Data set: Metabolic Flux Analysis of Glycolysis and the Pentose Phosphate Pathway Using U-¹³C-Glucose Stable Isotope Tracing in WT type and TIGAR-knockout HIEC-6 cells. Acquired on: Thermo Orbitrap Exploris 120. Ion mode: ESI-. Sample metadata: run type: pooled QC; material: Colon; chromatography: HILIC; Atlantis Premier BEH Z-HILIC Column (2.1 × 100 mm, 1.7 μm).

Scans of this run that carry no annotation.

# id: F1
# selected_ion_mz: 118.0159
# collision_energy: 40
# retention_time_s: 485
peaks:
100.9259   100
118.0158   44
90.0097   14

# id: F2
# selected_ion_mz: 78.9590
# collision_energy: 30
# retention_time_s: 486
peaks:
78.9590   100
76.2576   4

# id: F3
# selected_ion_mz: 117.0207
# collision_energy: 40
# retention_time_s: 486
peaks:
99.9258   100
117.0204   10

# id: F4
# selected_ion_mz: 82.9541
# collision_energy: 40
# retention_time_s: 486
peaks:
82.9542   100
55.8910   4

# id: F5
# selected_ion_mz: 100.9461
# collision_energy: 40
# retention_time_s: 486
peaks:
100.9462   100
73.0296   9
72.0919   6
94.9582   6

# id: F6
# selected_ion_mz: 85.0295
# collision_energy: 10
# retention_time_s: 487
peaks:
85.0044   100
84.9908   47
84.9513   20
85.0297   16

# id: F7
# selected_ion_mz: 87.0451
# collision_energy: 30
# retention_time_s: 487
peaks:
87.0454   100
69.0710   17
73.8757   17

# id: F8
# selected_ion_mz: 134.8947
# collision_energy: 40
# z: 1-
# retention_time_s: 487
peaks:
134.8946   100
99.9258   4
66.0097   2
108.0316   1
93.0206   1

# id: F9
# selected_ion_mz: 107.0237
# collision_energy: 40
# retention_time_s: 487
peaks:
107.0243   100
66.0098   55
59.8899   28

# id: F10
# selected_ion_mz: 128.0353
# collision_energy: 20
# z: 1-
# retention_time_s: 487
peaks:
128.0354   100
99.4476   4
82.0311   3
110.1931   3
100.4330   3
66.1220   3
79.7667   3

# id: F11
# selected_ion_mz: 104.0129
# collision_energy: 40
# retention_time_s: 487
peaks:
104.0128   100
54.8343   6
81.4815   5

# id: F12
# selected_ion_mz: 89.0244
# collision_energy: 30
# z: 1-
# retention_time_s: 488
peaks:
89.0244   100
86.7995   5
66.0445   5
65.0077   5
52.8849   4
